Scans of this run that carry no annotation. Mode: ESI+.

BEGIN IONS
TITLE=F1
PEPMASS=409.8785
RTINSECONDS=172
366.161 52
365.163 70
308.135 49
294.154 46
290.122 48
281.113 41
274.151 39
250.129 39
195.090 57
183.152 41
171.072 100
150.062 38
97.923 39
86.096 38
END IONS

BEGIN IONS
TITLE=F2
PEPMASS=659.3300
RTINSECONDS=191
617.367 15
416.863 15
413.154 16
401.233 15
316.150 20
298.171 17
298.133 21
285.188 17
231.094 100
183.148 14
167.117 16
122.072 15
61.029 20
51.028 18
END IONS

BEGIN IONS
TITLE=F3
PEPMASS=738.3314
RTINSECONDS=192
633.199 19
585.303 17
538.302 18
509.246 43
508.241 100
428.178 17
357.181 19
235.111 17
213.092 19
185.079 21
122.055 18
116.064 18
112.066 28
47.964 20
END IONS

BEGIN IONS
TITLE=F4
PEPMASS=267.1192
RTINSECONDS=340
226.120 9
198.090 18
186.086 9
184.071 9
172.070 36
160.071 9
159.065 100
158.059 11
140.045 9
135.049 9
130.060 8
127.055 13
120.041 10
91.054 10
END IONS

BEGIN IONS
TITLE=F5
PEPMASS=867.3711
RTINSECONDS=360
628.021 3
455.169 11
454.171 25
453.164 100
452.740 3
437.192 6
393.216 3
384.447 3
339.282 3
206.037 3
179.137 3
175.031 3
157.127 3
119.077 3
END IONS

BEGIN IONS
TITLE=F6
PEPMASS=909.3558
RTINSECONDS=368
499.165 23
499.096 5
497.152 11
496.153 8
495.153 23
492.134 7
491.132 14
490.140 5
489.125 5
439.190 5
438.194 35
437.253 11
437.194 100
188.107 5
END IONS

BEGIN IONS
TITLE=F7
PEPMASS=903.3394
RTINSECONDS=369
600.505 10
509.250 11
507.152 12
492.128 20
491.130 30
490.139 33
489.208 11
489.133 100
487.166 12
471.179 14
454.177 11
453.162 15
427.034 10
416.201 10
END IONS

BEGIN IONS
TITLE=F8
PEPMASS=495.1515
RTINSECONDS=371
439.199 15
438.197 16
437.194 100
365.090 11
307.943 12
295.078 14
259.064 12
218.909 11
203.124 13
196.866 13
185.025 12
184.073 12
136.985 11
101.053 11
END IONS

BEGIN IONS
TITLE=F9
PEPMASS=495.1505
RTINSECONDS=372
451.167 15
439.192 16
438.193 38
437.194 100
429.296 19
353.141 19
344.055 19
323.101 16
184.069 54
173.135 17
152.986 14
124.984 15
119.084 15
104.100 15
END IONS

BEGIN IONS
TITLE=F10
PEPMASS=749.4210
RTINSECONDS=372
642.848 10
591.087 9
582.707 9
577.515 24
438.318 11
438.195 31
437.189 100
335.211 9
333.201 9
330.204 9
253.223 9
184.069 10
142.121 10
137.090 9
END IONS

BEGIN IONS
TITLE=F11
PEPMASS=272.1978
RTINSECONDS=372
272.198 72
270.183 7
187.094 5
186.088 9
185.078 8
184.098 5
184.073 21
173.080 14
172.073 52
162.054 5
160.068 10
159.065 100
130.062 13
52.047 5
END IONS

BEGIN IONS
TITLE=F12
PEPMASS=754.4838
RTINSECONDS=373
679.084 8
629.122 9
623.376 9
595.265 8
471.905 9
438.194 22
437.191 100
368.933 8
335.222 7
315.979 10
299.035 9
227.120 8
184.072 16
135.079 8
END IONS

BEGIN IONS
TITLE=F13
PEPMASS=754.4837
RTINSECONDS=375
524.353 9
519.145 9
515.027 11
459.167 11
439.195 9
438.193 46
437.191 100
401.964 9
337.271 9
334.731 11
304.814 9
207.110 9
184.070 15
177.044 11
END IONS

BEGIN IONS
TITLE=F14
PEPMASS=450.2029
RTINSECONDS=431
220.913 13
170.965 12
165.034 12
162.100 12
147.016 15
135.078 37
133.058 15
120.087 27
119.082 100
111.039 13
108.090 14
107.082 22
104.059 15
93.867 12
END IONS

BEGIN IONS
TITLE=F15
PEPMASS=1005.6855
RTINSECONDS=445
889.439 11
814.274 12
547.358 19
546.353 18
526.369 14
525.456 16
525.369 22
524.369 100
506.370 14
316.206 12
313.156 12
292.101 11
202.029 12
104.100 28
END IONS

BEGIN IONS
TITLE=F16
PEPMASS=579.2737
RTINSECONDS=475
579.273 100
577.516 14
561.266 15
555.287 8
440.412 9
439.409 15
387.255 8
321.271 8
317.012 8
217.148 8
191.146 10
187.100 7
121.101 7
79.054 8
END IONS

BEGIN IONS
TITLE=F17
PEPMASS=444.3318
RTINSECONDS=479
444.336 100
413.303 18
404.392 26
385.103 16
343.260 19
319.165 21
311.291 15
268.855 16
257.086 17
216.019 17
184.070 22
138.996 16
136.927 17
130.080 19
END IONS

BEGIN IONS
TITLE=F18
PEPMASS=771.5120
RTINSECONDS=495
771.514 18
712.498 12
635.582 18
633.575 23
630.550 14
627.532 16
586.518 14
578.519 21
516.332 13
391.747 12
310.323 14
290.093 12
194.998 23
184.072 100
END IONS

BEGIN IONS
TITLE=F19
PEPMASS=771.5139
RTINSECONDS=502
771.509 7
633.582 9
627.521 9
603.528 9
591.557 8
579.522 10
578.519 16
354.271 8
341.297 10
210.117 8
198.213 7
195.001 56
184.071 100
140.854 7
END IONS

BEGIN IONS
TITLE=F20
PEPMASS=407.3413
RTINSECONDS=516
407.341 100
378.322 4
307.208 5
265.307 5
265.265 7
264.272 5
255.129 6
243.187 5
202.120 5
195.116 5
184.074 24
132.109 4
124.998 6
59.068 5
END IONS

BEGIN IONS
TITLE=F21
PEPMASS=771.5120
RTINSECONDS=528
771.511 13
629.540 8
628.541 7
577.520 7
574.559 8
335.336 7
296.159 7
271.976 7
264.260 16
232.175 7
194.998 41
184.110 11
184.070 100
173.992 8
END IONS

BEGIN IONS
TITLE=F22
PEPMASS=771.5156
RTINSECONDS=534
771.505 15
711.522 8
628.541 9
627.527 21
578.532 10
577.511 9
341.297 10
264.264 9
194.999 45
185.070 16
184.071 100
171.103 8
146.982 12
135.116 12
END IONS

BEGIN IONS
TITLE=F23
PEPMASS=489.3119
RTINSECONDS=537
489.312 100
392.307 9
387.095 10
369.366 9
369.305 10
349.164 8
313.304 10
267.150 9
227.211 11
208.102 9
203.026 8
149.131 9
139.074 8
95.079 12
END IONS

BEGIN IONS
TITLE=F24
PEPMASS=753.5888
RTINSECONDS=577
753.586 19
711.494 23
697.481 18
696.525 16
694.515 39
589.519 14
573.482 17
570.520 36
200.084 14
184.071 100
164.006 20
146.980 48
120.962 15
117.085 25
END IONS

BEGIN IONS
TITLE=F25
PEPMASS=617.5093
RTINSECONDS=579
617.507 100
615.573 15
531.332 11
522.342 9
467.381 8
449.324 10
341.291 7
335.215 9
331.191 7
277.134 9
213.975 10
184.071 8
175.142 8
99.019 7
END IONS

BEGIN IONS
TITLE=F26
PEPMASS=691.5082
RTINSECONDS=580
691.510 100
689.495 62
688.509 14
552.501 20
551.504 33
547.487 14
444.122 13
435.252 17
347.148 13
240.231 17
184.066 18
149.070 13
109.099 14
101.065 17
END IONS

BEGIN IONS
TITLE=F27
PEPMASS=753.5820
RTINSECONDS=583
753.585 100
711.485 20
697.485 23
695.499 26
612.540 27
563.491 20
527.312 20
229.201 20
186.119 24
184.068 49
175.128 22
164.006 27
137.099 19
117.092 19
END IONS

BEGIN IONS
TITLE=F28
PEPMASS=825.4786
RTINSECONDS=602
825.478 72
823.700 14
823.608 17
697.469 17
307.991 15
306.855 19
305.977 100
264.268 16
224.798 16
184.069 86
155.105 21
127.069 15
117.087 14
101.067 16
END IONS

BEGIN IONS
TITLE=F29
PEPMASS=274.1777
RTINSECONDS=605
274.179 100
230.136 20
202.085 18
189.074 17
188.067 27
188.017 13
176.064 25
175.061 90
174.057 13
159.066 16
148.085 26
147.064 25
146.059 20
106.063 15
END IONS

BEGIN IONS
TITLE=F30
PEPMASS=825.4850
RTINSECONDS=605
825.479 33
756.546 25
754.599 22
726.738 15
685.611 16
648.660 15
648.467 29
607.543 13
306.982 27
305.979 100
245.966 15
185.074 14
184.070 62
164.003 14
END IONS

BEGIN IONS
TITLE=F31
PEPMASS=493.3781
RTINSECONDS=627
452.339 14
451.327 29
447.217 14
434.322 22
433.324 74
406.326 22
405.322 100
404.987 12
396.432 13
365.160 25
309.105 23
253.036 21
119.058 13
111.119 13
END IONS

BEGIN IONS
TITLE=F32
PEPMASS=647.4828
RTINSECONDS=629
647.483 100
645.573 14
645.460 14
644.601 20
605.466 12
533.387 15
514.301 15
335.215 28
282.275 19
265.264 19
264.268 77
194.192 12
133.084 12
121.097 12
END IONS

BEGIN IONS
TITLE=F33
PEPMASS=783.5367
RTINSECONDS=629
781.550 20
780.550 22
726.561 22
725.555 24
722.471 21
319.203 33
261.168 22
229.132 27
204.126 30
203.123 22
200.118 32
184.070 100
124.081 37
87.037 36
END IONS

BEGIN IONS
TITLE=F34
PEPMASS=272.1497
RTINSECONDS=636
256.139 21
230.137 29
188.068 46
186.050 35
175.060 100
148.083 49
147.063 56
146.057 58
133.049 23
132.076 20
124.084 21
122.055 22
115.047 20
91.082 21
END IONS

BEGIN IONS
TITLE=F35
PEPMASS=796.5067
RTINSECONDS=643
793.487 12
740.553 19
739.547 56
738.542 100
726.616 14
725.549 13
698.601 12
681.442 13
667.474 13
666.477 12
542.489 18
339.286 13
195.033 12
184.071 28
END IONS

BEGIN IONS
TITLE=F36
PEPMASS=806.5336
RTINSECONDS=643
761.525 13
760.532 23
751.522 15
747.511 12
740.554 45
739.546 64
738.546 100
626.454 12
618.577 11
520.483 11
484.369 12
184.069 23
133.077 13
115.079 11
END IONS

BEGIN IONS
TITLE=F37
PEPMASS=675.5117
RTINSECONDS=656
675.514 27
673.620 20
673.495 100
672.679 18
672.489 36
617.518 21
615.497 22
559.512 22
549.319 21
341.311 20
327.343 18
294.185 19
281.310 20
156.182 18
END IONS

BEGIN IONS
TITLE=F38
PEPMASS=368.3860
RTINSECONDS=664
368.388 100
325.328 23
312.325 37
256.260 25
254.133 16
252.172 15
215.184 16
199.968 15
184.069 15
176.068 17
173.130 15
166.063 15
162.995 14
130.156 46
END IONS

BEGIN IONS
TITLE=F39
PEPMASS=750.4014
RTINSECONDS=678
748.499 16
747.485 20
733.649 14
712.378 13
711.500 24
711.380 87
710.381 70
709.379 100
612.563 15
571.527 15
239.231 15
193.146 14
184.073 35
134.083 13
END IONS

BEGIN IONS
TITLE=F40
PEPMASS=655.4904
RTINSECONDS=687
655.494 100
641.441 14
641.265 16
455.109 12
373.235 14
341.297 16
319.212 12
318.211 13
233.034 18
225.252 17
211.202 12
166.091 13
158.957 13
105.066 13
END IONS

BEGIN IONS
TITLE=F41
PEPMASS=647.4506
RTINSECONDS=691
647.451 100
645.533 19
644.593 25
442.292 17
441.284 21
347.174 20
282.275 26
265.267 23
264.262 47
262.247 32
252.259 25
205.790 17
135.100 21
80.054 17
END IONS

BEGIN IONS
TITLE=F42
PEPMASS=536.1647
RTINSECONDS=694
415.033 21
326.965 19
300.057 14
299.302 23
299.062 44
283.278 23
282.277 100
281.328 15
281.302 13
281.051 23
223.065 13
221.081 12
149.042 18
147.068 24
END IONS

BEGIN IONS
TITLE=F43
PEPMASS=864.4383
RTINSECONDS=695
864.441 100
793.490 11
770.474 11
642.507 14
429.250 22
428.249 23
408.391 11
297.141 11
283.994 12
216.918 15
120.084 19
119.083 22
119.062 11
99.089 11
END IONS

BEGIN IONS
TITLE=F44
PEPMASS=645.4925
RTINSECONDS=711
643.570 23
609.427 22
608.422 100
599.538 27
591.413 18
578.507 17
576.492 47
519.256 20
474.310 17
390.230 17
386.853 19
262.240 20
206.893 18
203.178 17
END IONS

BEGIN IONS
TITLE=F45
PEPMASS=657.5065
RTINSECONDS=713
657.505 100
655.580 9
474.302 6
375.247 6
367.336 6
349.238 5
340.291 6
339.285 8
338.207 5
321.232 5
319.223 13
177.122 6
135.001 6
88.042 5
END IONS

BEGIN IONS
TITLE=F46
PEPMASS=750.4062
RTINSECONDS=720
711.373 83
710.384 41
709.379 100
627.520 16
613.505 23
591.500 16
587.629 16
545.383 16
542.953 17
439.353 17
390.293 17
319.215 17
146.988 17
118.080 20
END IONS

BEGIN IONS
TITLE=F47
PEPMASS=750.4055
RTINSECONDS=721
748.486 24
747.688 20
747.500 20
712.383 39
711.510 23
711.375 45
710.374 58
709.381 100
521.120 19
264.270 15
184.069 34
155.015 16
145.107 17
133.082 28
END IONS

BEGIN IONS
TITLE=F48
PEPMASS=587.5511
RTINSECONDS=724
587.549 100
583.493 14
572.111 15
547.508 16
545.366 15
420.346 15
402.803 14
342.223 14
295.203 13
241.275 14
239.128 14
201.948 17
166.894 14
133.077 15
END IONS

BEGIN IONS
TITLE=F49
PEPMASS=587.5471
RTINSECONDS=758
587.549 100
585.399 14
584.664 13
584.615 23
489.062 17
403.365 11
352.160 11
336.958 11
308.994 11
283.275 14
267.250 12
214.103 12
158.962 12
132.981 11
END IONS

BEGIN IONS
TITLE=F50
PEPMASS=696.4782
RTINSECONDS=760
694.625 8
575.496 5
562.528 11
561.507 50
560.502 100
363.173 5
318.981 4
267.260 4
184.066 7
172.031 5
147.118 5
124.122 6
88.044 4
87.040 5
END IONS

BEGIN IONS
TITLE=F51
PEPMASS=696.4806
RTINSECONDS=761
693.420 5
692.599 5
562.514 13
561.508 32
560.504 100
560.203 5
554.108 6
313.159 5
227.206 4
226.141 5
158.964 5
154.098 4
99.076 5
48.037 5
END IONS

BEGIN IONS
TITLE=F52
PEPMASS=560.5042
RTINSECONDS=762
560.504 100
557.594 1
555.863 1
547.482 1
545.426 1
542.486 2
526.194 2
525.004 2
515.324 2
438.310 2
414.855 2
385.445 2
274.176 1
125.092 1
END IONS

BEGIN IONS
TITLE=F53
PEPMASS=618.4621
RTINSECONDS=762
616.586 25
615.632 10
615.586 10
564.521 10
562.504 16
561.506 68
560.503 100
544.514 11
459.307 12
433.351 12
235.845 11
214.268 11
82.939 11
80.945 13
END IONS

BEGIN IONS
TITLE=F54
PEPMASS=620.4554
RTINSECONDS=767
618.591 15
617.567 11
573.668 11
561.501 43
560.502 100
557.593 12
397.215 15
282.306 15
268.303 14
264.268 24
254.277 11
202.130 11
158.951 12
124.081 11
END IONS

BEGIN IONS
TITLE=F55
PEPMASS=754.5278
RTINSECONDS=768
697.477 15
613.497 20
589.502 15
577.474 15
453.336 15
409.170 16
261.245 18
216.920 27
185.128 16
184.106 17
184.068 100
164.008 29
146.977 34
98.968 17
END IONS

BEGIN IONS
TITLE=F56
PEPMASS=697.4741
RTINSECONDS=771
695.638 19
694.617 16
563.510 16
562.498 19
561.500 30
560.560 11
560.498 100
514.529 11
282.885 12
233.014 12
227.044 13
126.095 11
95.079 14
83.082 13
END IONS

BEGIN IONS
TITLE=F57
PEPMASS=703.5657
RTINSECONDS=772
701.545 19
621.524 12
592.574 15
560.543 14
526.479 14
463.203 12
335.211 14
254.055 12
184.069 100
176.111 17
166.059 12
124.997 13
83.989 16
49.964 12
END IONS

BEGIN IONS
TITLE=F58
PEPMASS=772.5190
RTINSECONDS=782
663.460 15
577.520 16
227.127 15
227.094 15
195.000 29
187.149 17
184.070 42
115.085 18
113.075 17
112.070 15
111.089 43
111.071 26
110.068 100
109.072 26
END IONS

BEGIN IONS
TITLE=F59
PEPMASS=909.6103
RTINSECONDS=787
685.422 20
597.486 26
560.496 23
249.155 20
248.165 37
247.165 100
247.099 17
245.105 21
244.152 17
242.282 24
226.943 16
157.118 17
125.953 16
124.083 60
END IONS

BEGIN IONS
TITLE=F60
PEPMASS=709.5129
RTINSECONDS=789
665.460 11
664.455 49
663.451 70
610.402 10
608.396 59
607.387 100
552.329 48
551.327 99
496.264 24
495.263 52
439.199 14
186.076 12
184.070 22
171.059 10
END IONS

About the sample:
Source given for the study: Homo sapiens
Acquired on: maXis
Preparation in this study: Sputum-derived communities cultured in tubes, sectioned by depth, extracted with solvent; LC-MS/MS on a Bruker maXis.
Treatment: untreated
Material: sputum culture section
Dataset: 3D WinCF Tubes
